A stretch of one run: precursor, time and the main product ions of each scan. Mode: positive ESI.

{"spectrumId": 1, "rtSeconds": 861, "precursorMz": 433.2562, "mz_values": [97.067, 116.072, 123.043, 143.105, 157.014, 165.093, 181.090, 184.074, 201.141, 235.095, 294.084, 337.167, 361.146, 388.779, 409.125, 412.319, 416.788, 424.281, 431.206, 431.248, 431.369, 433.257], "intensity_values": [4, 5, 4, 5, 4, 7, 6, 9, 4, 5, 5, 4, 6, 6, 4, 4, 4, 5, 8, 5, 4, 100]}

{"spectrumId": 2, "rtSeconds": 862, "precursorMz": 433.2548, "mz_values": [109.100, 132.087, 141.071, 163.989, 183.102, 183.203, 184.074, 209.068, 239.092, 243.094, 253.073, 264.123, 280.902, 306.152, 318.972, 320.171, 361.176, 388.800, 393.143, 405.204, 431.220, 433.257], "intensity_values": [5, 5, 5, 6, 6, 5, 8, 5, 7, 6, 5, 5, 5, 5, 5, 5, 5, 6, 7, 6, 5, 100]}

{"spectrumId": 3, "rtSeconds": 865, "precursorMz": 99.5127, "mz_values": [78.997, 84.996, 88.005, 97.009, 98.011], "intensity_values": [33, 17, 100, 90, 24]}

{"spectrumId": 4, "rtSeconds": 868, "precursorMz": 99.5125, "mz_values": [78.999, 88.005, 97.009, 98.007], "intensity_values": [37, 100, 94, 21]}

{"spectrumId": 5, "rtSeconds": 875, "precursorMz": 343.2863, "mz_values": [86.098, 95.086, 123.114, 125.000, 137.053, 138.059, 149.024, 166.070, 167.064, 170.985, 176.860, 184.072, 236.237, 237.246, 256.269, 264.268, 265.264, 270.906, 280.895, 287.129, 297.893, 341.158], "intensity_values": [8, 7, 5, 11, 5, 5, 5, 5, 6, 5, 6, 100, 5, 6, 8, 60, 5, 6, 6, 6, 5, 8]}

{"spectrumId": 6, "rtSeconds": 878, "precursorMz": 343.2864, "mz_values": [80.023, 80.061, 85.964, 98.982, 111.118, 119.956, 124.999, 125.021, 162.913, 174.076, 184.074, 185.081, 186.077, 218.928, 225.014, 236.242, 239.235, 263.910, 264.269, 265.272, 285.815, 343.288], "intensity_values": [5, 5, 6, 6, 5, 5, 6, 6, 7, 6, 100, 8, 6, 5, 8, 6, 6, 7, 79, 18, 5, 8]}

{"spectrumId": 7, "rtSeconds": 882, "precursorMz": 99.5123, "mz_values": [78.999, 79.997, 83.996, 88.004, 89.002, 97.009, 98.007], "intensity_values": [18, 5, 5, 64, 12, 100, 21]}

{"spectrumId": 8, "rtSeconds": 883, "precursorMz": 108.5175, "mz_values": [76.934, 77.998, 78.921, 78.998, 83.997, 87.005, 88.004, 88.037, 89.008, 89.992, 90.950, 91.940, 93.950, 96.010, 97.009, 98.012, 98.959, 100.016, 100.950, 105.886, 106.014, 106.045], "intensity_values": [8, 13, 6, 10, 19, 25, 88, 4, 12, 6, 7, 5, 4, 19, 100, 70, 6, 6, 7, 6, 100, 4]}

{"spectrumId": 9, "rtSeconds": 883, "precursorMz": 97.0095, "mz_values": [76.932, 77.940, 79.000, 84.003, 88.004, 93.009, 94.010, 95.015, 97.009], "intensity_values": [6, 10, 10, 14, 100, 15, 14, 12, 98]}

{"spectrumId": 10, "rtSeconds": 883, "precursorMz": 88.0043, "mz_values": [74.996, 76.936, 79.000, 79.081, 80.000, 84.008, 85.009, 88.005], "intensity_values": [13, 15, 34, 7, 12, 11, 8, 100]}

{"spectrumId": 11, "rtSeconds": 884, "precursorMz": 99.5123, "mz_values": [78.999, 79.997, 83.996, 88.004, 89.002, 97.010, 98.007], "intensity_values": [13, 5, 4, 63, 16, 100, 22]}

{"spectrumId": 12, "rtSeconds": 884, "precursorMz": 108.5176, "mz_values": [77.999, 78.966, 79.000, 83.998, 85.009, 87.004, 88.004, 88.075, 89.002, 95.011, 96.011, 97.010, 98.014, 101.010, 106.015, 106.965], "intensity_values": [26, 5, 16, 6, 7, 85, 75, 6, 30, 13, 48, 96, 100, 7, 42, 8]}

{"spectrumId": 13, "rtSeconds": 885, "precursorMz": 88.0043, "mz_values": [78.004, 78.998, 79.997, 82.998, 86.006, 88.003], "intensity_values": [26, 49, 17, 34, 29, 100]}

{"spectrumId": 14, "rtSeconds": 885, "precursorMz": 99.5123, "mz_values": [77.999, 78.999, 79.997, 83.996, 87.003, 88.004, 89.003, 96.009, 97.010, 98.006], "intensity_values": [6, 13, 4, 4, 12, 65, 11, 6, 100, 18]}

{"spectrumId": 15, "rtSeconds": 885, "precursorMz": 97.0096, "mz_values": [82.996, 87.004, 88.004, 94.013, 95.014, 97.011], "intensity_values": [28, 69, 54, 23, 32, 100]}

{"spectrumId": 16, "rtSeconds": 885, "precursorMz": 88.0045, "mz_values": [77.999, 78.014, 81.936, 83.086, 85.006, 85.023, 86.006, 88.006], "intensity_values": [100, 38, 35, 17, 24, 73, 90, 67]}

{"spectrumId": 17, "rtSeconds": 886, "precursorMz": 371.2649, "mz_values": [118.919, 136.930, 146.964, 149.139, 150.944, 154.943, 162.947, 163.954, 172.950, 176.950, 180.960, 184.076, 184.886, 198.966, 241.032, 248.146, 264.269, 284.189, 315.897, 316.371, 345.911, 371.264], "intensity_values": [7, 10, 5, 8, 6, 6, 25, 6, 5, 5, 17, 10, 7, 14, 7, 6, 9, 14, 6, 8, 5, 100]}

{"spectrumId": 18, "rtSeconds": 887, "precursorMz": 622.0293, "mz_values": [129.098, 158.892, 159.079, 227.927, 229.931, 248.912, 267.952, 269.937, 285.949, 289.940, 329.955, 373.961, 393.967, 413.987, 458.001, 476.004, 477.982, 540.008, 561.299, 576.195, 619.438, 622.031], "intensity_values": [2, 3, 2, 4, 4, 3, 3, 8, 3, 2, 4, 2, 3, 4, 2, 3, 3, 13, 2, 4, 3, 100]}

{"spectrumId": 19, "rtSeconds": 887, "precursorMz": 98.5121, "mz_values": [77.999, 78.998, 82.996, 86.007, 87.004, 88.005, 89.001, 95.014, 96.010, 97.010], "intensity_values": [16, 9, 4, 5, 100, 16, 5, 3, 86, 25]}

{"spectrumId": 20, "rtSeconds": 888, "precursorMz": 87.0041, "mz_values": [77.001, 84.006, 87.005], "intensity_values": [100, 38, 87]}

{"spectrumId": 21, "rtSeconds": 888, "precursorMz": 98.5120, "mz_values": [77.999, 82.996, 86.007, 87.004, 88.005, 96.009, 97.010], "intensity_values": [16, 4, 4, 100, 7, 71, 13]}

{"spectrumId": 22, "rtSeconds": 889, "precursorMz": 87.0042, "mz_values": [76.998, 87.004], "intensity_values": [68, 100]}

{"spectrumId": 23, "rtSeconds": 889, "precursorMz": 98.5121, "mz_values": [77.999, 87.004, 88.005, 96.009, 97.010], "intensity_values": [22, 100, 7, 67, 9]}

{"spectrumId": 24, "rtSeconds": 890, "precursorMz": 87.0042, "mz_values": [77.001, 82.981, 85.006, 87.003], "intensity_values": [18, 22, 18, 100]}

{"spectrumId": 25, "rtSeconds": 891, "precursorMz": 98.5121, "mz_values": [77.999, 82.997, 86.006, 87.004, 88.005, 96.010, 97.009], "intensity_values": [18, 6, 3, 100, 5, 78, 6]}

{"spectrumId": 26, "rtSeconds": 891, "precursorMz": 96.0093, "mz_values": [77.000, 85.006, 86.008, 87.004, 88.023, 94.012, 96.008], "intensity_values": [4, 16, 100, 20, 15, 12, 25]}

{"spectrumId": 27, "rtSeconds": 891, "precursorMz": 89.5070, "mz_values": [77.999, 82.996, 87.004], "intensity_values": [18, 4, 100]}

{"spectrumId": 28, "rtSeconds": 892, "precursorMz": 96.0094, "mz_values": [75.015, 77.001, 77.998, 81.999, 86.006, 86.025, 87.004, 88.006, 94.010, 96.009], "intensity_values": [15, 24, 17, 18, 100, 19, 88, 19, 39, 68]}

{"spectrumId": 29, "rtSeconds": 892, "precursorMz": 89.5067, "mz_values": [77.999, 86.007, 87.004], "intensity_values": [12, 3, 100]}

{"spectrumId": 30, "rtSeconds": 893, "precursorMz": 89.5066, "mz_values": [77.999, 82.996, 87.004], "intensity_values": [17, 4, 100]}

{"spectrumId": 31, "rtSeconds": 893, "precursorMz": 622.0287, "mz_values": [228.908, 229.918, 232.927, 245.935, 246.918, 248.920, 269.937, 287.947, 309.951, 311.950, 331.959, 336.943, 351.398, 353.957, 393.974, 415.973, 455.984, 475.980, 477.989, 478.993, 540.001, 622.027], "intensity_values": [4, 6, 4, 11, 4, 5, 4, 7, 5, 4, 6, 4, 3, 4, 5, 5, 7, 5, 6, 6, 10, 100]}

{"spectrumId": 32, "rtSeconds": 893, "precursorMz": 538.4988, "mz_values": [132.924, 175.988, 186.080, 187.006, 202.895, 202.924, 228.895, 290.789, 302.821, 370.876, 418.118, 451.105, 451.507, 474.761, 497.586, 498.450, 498.492, 498.987, 507.502, 508.002, 515.181, 528.817], "intensity_values": [12, 15, 16, 16, 20, 16, 13, 17, 15, 13, 15, 14, 16, 13, 13, 21, 60, 13, 100, 50, 13, 15]}

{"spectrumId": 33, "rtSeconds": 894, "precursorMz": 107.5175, "mz_values": [77.002, 77.999, 82.001, 85.005, 86.006, 87.005, 88.933, 88.954, 90.947, 93.020, 94.012, 95.011, 96.010, 96.035, 97.953, 97.981, 98.006, 98.030, 98.950, 99.017, 102.927, 105.011], "intensity_values": [24, 28, 12, 8, 50, 46, 41, 8, 12, 24, 7, 59, 100, 8, 22, 11, 9, 7, 10, 8, 9, 10]}

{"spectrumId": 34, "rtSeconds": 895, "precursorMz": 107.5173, "mz_values": [77.001, 77.998, 81.996, 84.010, 85.080, 86.006, 86.990, 87.006, 88.007, 88.933, 90.900, 93.020, 93.050, 95.011, 96.010, 97.023, 105.018], "intensity_values": [18, 10, 4, 5, 5, 100, 6, 12, 8, 28, 4, 30, 3, 55, 31, 8, 5]}

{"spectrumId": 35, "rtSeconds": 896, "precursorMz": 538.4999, "mz_values": [170.906, 250.938, 266.917, 274.795, 329.171, 395.479, 451.485, 455.335, 457.094, 460.178, 475.067, 483.704, 489.757, 491.122, 493.120, 493.289, 496.048, 498.494, 507.499, 508.013, 509.764, 526.993], "intensity_values": [10, 21, 16, 12, 11, 18, 19, 11, 11, 11, 12, 10, 13, 13, 29, 10, 12, 73, 100, 23, 13, 14]}

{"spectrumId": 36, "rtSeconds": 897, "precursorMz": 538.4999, "mz_values": [95.013, 119.996, 246.872, 253.908, 266.925, 413.088, 417.855, 442.468, 451.990, 453.792, 454.922, 458.131, 464.278, 477.696, 477.808, 495.067, 498.495, 498.676, 507.498, 508.005, 510.002, 535.992], "intensity_values": [16, 11, 15, 14, 15, 12, 14, 14, 12, 18, 12, 12, 14, 11, 11, 14, 89, 20, 100, 33, 19, 14]}

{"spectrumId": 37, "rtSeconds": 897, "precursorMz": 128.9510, "mz_values": [81.940, 82.067, 84.084, 84.958, 86.098, 89.941, 90.903, 90.945, 97.008, 97.970, 97.992, 98.029, 107.060, 108.010, 111.967, 112.954, 113.963, 116.972, 117.036, 126.955, 127.037, 128.948], "intensity_values": [9, 11, 14, 27, 9, 26, 31, 25, 15, 8, 13, 15, 9, 8, 36, 10, 61, 17, 11, 17, 12, 100]}

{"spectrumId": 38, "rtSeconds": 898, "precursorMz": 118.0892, "mz_values": [77.999, 80.950, 81.938, 85.945, 87.005, 88.021, 88.932, 90.949, 93.002, 95.973, 96.010, 96.996, 97.022, 97.959, 98.025, 98.959, 99.948, 107.946, 113.964, 115.014, 115.941, 115.968], "intensity_values": [13, 14, 11, 10, 24, 11, 16, 17, 15, 11, 19, 10, 12, 15, 11, 11, 17, 13, 100, 18, 13, 18]}

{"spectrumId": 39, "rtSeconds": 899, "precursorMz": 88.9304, "mz_values": [77.999, 81.938, 86.012, 87.004], "intensity_values": [28, 6, 3, 100]}

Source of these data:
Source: Homo sapiens
Instrument: maXis 4G
Preparation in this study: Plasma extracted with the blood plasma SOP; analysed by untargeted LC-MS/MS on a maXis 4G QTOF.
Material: blood plasma
Clinical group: healthy
Title: Nobel twin study blood plasma
